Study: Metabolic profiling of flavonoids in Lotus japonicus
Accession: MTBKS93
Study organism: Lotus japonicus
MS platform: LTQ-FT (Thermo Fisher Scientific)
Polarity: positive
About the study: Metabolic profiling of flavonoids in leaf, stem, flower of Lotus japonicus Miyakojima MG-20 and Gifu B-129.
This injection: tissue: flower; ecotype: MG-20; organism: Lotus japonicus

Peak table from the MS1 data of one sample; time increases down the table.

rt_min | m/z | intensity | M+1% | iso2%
30.94 | 363.604 | 2.8e4 | 46 | -
30.95 | 816.959 | 2.1e4 | - | -
30.97 | 749.189 | 2.9e4 | 34 | -
30.97 | 814.964 | 2.2e4 | - | -
30.97 | 551.341 | 1.9e4 | - | -
30.97 | 249.206 | 3.3e4 | - | -
31.00 | 865.237 | 5.1e4 | 37 | -
31.02 | 811.418 | 4.8e4 | - | -
31.02 | 260.113 | 2.4e4 | - | -
31.04 | 376.038 | 5.7e4 | - | -
31.04 | 249.206 | 3.1e4 | - | -
31.04 | 266.232 | 2.4e4 | - | -
31.08 | 378.035 | 5.8e4 | - | -
31.08 | 271.188 | 2.4e4 | - | -
31.08 | 260.113 | 2.3e4 | - | -
31.10 | 740.117 | 6.5e4 | 82 | -
31.10 | 1089.370 | 2.5e4 | - | -
31.11 | 980.161 | 8.2e4 | 89 | -
31.11 | 1023.101 | 4.8e4 | 58 | 47
31.11 | 1220.708 | 4.5e4 | 80 | -
31.11 | 500.071 | 2.5e4 | - | -
31.11 | 1027.098 | 2.1e4 | - | -
31.11 | 1000.147 | 2.0e4 | - | -
31.11 | 1495.197 | 1.9e4 | 83 | -
31.13 | 1460.753 | 2.6e4 | - | -
31.13 | 1101.655 | 1.9e4 | - | -
31.13 | 1090.374 | 1.8e4 | - | -
31.14 | 277.141 | 3.0e4 | - | -
31.14 | 611.286 | 2.0e4 | - | -
31.14 | 1220.206 | 3.9e4 | - | -
31.14 | 1461.253 | 1.8e4 | - | -
31.16 | 643.150 | 2.2e4 | - | -
31.16 | 235.180 | 1.7e4 | - | -
31.17 | 961.188 | 7.9e4 | 54 | -
31.17 | 378.035 | 7.1e4 | 18 | -
31.17 | 376.038 | 7.0e4 | - | -
31.17 | 241.051 | 7.0e4 | - | -
31.21 | 483.105 | 6.5e4 | 32 | -
31.21 | 319.045 | 5.7e4 | - | -
31.21 | 260.113 | 2.2e4 | - | -
31.22 | 1441.278 | 2.5e4 | 82 | -
31.24 | 999.144 | 4.1e4 | - | -
31.24 | 249.206 | 3.9e4 | 19 | -
31.24 | 1221.711 | 2.3e4 | - | -
31.25 | 481.109 | 4.0e4 | - | -
31.25 | 491.586 | 2.8e4 | 31 | -
31.27 | 985.176 | 4.4e4 | - | -
31.27 | 271.188 | 2.5e4 | - | -
31.27 | 741.119 | 2.2e4 | - | -
31.27 | 380.032 | 2.2e4 | - | -
31.28 | 1015.107 | 7.7e4 | 48 | -
31.30 | 260.113 | 2.3e4 | - | -
31.31 | 1091.250 | 2.0e4 | 76 | -
31.31 | 500.572 | 1.7e4 | - | -
31.32 | 610.267 | 5.5e4 | - | -
31.33 | 704.281 | 3.7e4 | 30 | -
31.33 | 805.148 | 3.1e4 | 59 | -
31.33 | 305.578 | 2.5e4 | 48 | -
31.35 | 1113.233 | 7.7e4 | 54 | 19
31.35 | 305.581 | 4.9e4 | - | -
31.35 | 1045.192 | 1.8e4 | 90 | -
31.35 | 1129.207 | 1.7e4 | - | -
31.36 | 319.042 | 7.9e4 | - | -
31.36 | 249.206 | 3.4e4 | - | -
31.36 | 1243.295 | 2.7e4 | 60 | -
31.36 | 1221.313 | 2.3e4 | 72 | -
31.36 | 1145.170 | 1.7e4 | - | -
31.38 | 266.232 | 2.6e4 | - | -
31.39 | 924.276 | 4.9e4 | 38 | -
31.39 | 421.628 | 1.6e4 | 38 | -
31.40 | 633.143 | 6.3e4 | 21 | -
31.41 | 865.238 | 4.6e4 | 47 | -
31.43 | 250.208 | 2.3e4 | - | -
31.44 | 376.038 | 5.7e4 | - | -
31.45 | 562.333 | 1.6e4 | - | -
31.48 | 433.115 | 2.0e4 | - | -
31.49 | 249.206 | 3.5e4 | - | -
31.50 | 1125.647 | 1.0e5 | - | -
31.51 | 1139.611 | 6.2e4 | - | -
31.52 | 451.123 | 2.2e4 | - | -
31.57 | 266.232 | 2.5e4 | - | -
31.58 | 376.038 | 6.0e4 | - | -
31.60 | 757.218 | 2.5e4 | 34 | -
31.61 | 271.188 | 2.8e4 | - | -
31.61 | 749.190 | 2.5e4 | 45 | -
31.63 | 841.239 | 4.0e4 | 46 | -
31.63 | 863.221 | 2.5e4 | 41 | -
31.63 | 266.232 | 2.4e4 | - | -
31.63 | 363.605 | 1.8e4 | 40 | -
31.64 | 260.113 | 2.5e4 | - | -
31.66 | 1113.232 | 2.3e4 | 48 | -
31.67 | 378.035 | 6.0e4 | - | -
31.67 | 840.887 | 1.6e4 | - | -
31.68 | 816.958 | 3.7e4 | - | -
31.69 | 203.722 | 4.4e4 | 24 | -
31.69 | 1219.433 | 2.5e4 | - | -
31.69 | 1101.655 | 1.6e4 | - | -
31.70 | 1141.657 | 3.3e4 | - | -
31.70 | 1140.609 | 3.0e4 | - | -
31.71 | 630.134 | 4.2e4 | 59 | -
31.71 | 249.206 | 3.3e4 | - | -
31.71 | 203.720 | 3.1e4 | 34 | -
31.71 | 1275.232 | 2.7e4 | 69 | -
31.71 | 306.080 | 2.2e4 | - | -
31.71 | 1260.272 | 1.6e4 | - | -
31.71 | 379.039 | 5.5e4 | - | -
31.72 | 1221.313 | 1.2e5 | 62 | 25
31.72 | 818.981 | 3.8e4 | 33 | 38
31.72 | 1240.286 | 3.7e4 | 93 | -
31.72 | 638.120 | 2.6e4 | 70 | -
31.72 | 621.649 | 2.3e4 | 52 | -
31.72 | 1283.227 | 1.9e4 | 72 | -
31.74 | 305.578 | 7.9e4 | 59 | -
31.74 | 935.211 | 5.6e4 | 92 | -
31.74 | 266.232 | 2.6e4 | - | -
31.74 | 449.108 | 1.9e4 | - | -
31.75 | 203.722 | 4.0e4 | - | -
31.75 | 203.719 | 3.0e4 | 23 | -
31.75 | 1259.270 | 3.0e4 | - | -
31.75 | 817.988 | 2.0e4 | - | -
31.77 | 649.116 | 4.2e4 | 25 | -
31.77 | 815.991 | 2.3e4 | - | -
31.77 | 1220.437 | 1.7e4 | - | -
31.77 | 1285.225 | 1.7e4 | - | -
31.78 | 207.159 | 9.4e4 | - | -
31.78 | 378.035 | 6.6e4 | - | -
31.81 | 380.034 | 9.0e4 | - | -
31.82 | 810.395 | 9.1e4 | - | -
31.82 | 1139.610 | 5.7e4 | - | -
31.83 | 249.206 | 3.0e4 | - | -
31.85 | 799.229 | 9.5e4 | 40 | 11
31.85 | 271.188 | 2.8e4 | - | -
31.86 | 821.211 | 4.0e4 | 41 | -
31.87 | 277.139 | 6.4e4 | - | -
31.88 | 718.296 | 2.2e4 | - | -
31.89 | 540.946 | 1.7e4 | - | -
31.89 | 657.166 | 1.1e5 | 32 | -
31.91 | 376.038 | 6.0e4 | 19 | -
31.91 | 266.232 | 2.7e4 | - | -
31.92 | 249.206 | 3.2e4 | - | -
31.92 | 271.188 | 2.2e4 | - | -
31.92 | 1101.655 | 1.8e4 | - | -
31.94 | 679.148 | 1.7e4 | - | -
31.97 | 266.232 | 2.8e4 | - | -
31.97 | 696.243 | 2.2e4 | 35 | -
31.98 | 503.079 | 2.1e4 | - | -
31.99 | 260.113 | 2.3e4 | - | -
32.01 | 419.251 | 7.7e4 | - | -
32.02 | 249.206 | 2.9e4 | 22 | -
32.04 | 540.609 | 2.0e4 | - | -
32.08 | 249.206 | 3.3e4 | - | -
32.08 | 609.268 | 1.7e4 | - | -
32.09 | 536.228 | 1.7e4 | - | -
32.10 | 757.218 | 6.9e4 | - | -
32.10 | 378.035 | 6.0e4 | - | -
32.11 | 376.038 | 5.8e4 | - | -
32.11 | 644.385 | 1.7e4 | - | -
32.12 | 1126.644 | 4.2e4 | - | -
32.13 | 1140.654 | 5.9e4 | - | -
32.13 | 758.222 | 2.4e4 | - | -
32.14 | 249.206 | 3.1e4 | - | -
32.16 | 1139.650 | 8.6e4 | - | -
32.18 | 380.031 | 5.3e4 | - | -
32.18 | 365.159 | 3.1e4 | - | -
32.19 | 829.239 | 6.7e4 | 33 | 13
32.20 | 611.287 | 3.5e4 | - | -
32.22 | 422.202 | 3.2e4 | - | -
32.22 | 811.919 | 2.0e4 | - | -
32.22 | 562.333 | 1.8e4 | 45 | -
32.24 | 266.232 | 2.7e4 | - | -
32.25 | 271.188 | 2.5e4 | - | -
32.26 | 277.139 | 5.6e4 | - | -
32.26 | 365.160 | 3.2e4 | - | -
32.26 | 427.158 | 3.1e4 | - | -
32.27 | 1065.307 | 2.1e4 | 55 | -
32.29 | 540.947 | 5.8e4 | - | -
32.29 | 1087.292 | 1.9e4 | - | -
32.32 | 266.232 | 2.6e4 | - | -
32.33 | 249.206 | 3.4e4 | 21 | -
32.34 | 810.388 | 7.1e4 | - | -
32.34 | 365.155 | 6.4e4 | - | -
32.34 | 570.334 | 1.9e4 | - | -
32.35 | 376.038 | 5.6e4 | - | -
32.36 | 609.268 | 1.8e4 | 32 | -
32.39 | 260.113 | 2.3e4 | - | -
32.39 | 918.263 | 1.8e4 | - | -
32.41 | 896.281 | 2.0e4 | 55 | -
32.46 | 249.206 | 3.8e4 | - | -
32.47 | 570.327 | 2.8e4 | - | -
32.47 | 710.259 | 2.1e4 | - | -
32.49 | 260.113 | 2.0e4 | - | -
32.50 | 540.609 | 3.7e4 | - | -
32.50 | 647.156 | 2.9e4 | - | -
32.50 | 625.176 | 2.0e4 | - | -
32.52 | 666.233 | 1.1e5 | 29 | -
32.52 | 463.123 | 5.0e4 | 33 | -
32.52 | 1111.254 | 3.7e4 | 54 | -
32.52 | 475.589 | 1.9e4 | - | -
32.52 | 644.312 | 1.7e4 | - | -
32.53 | 1122.990 | 3.9e4 | - | -
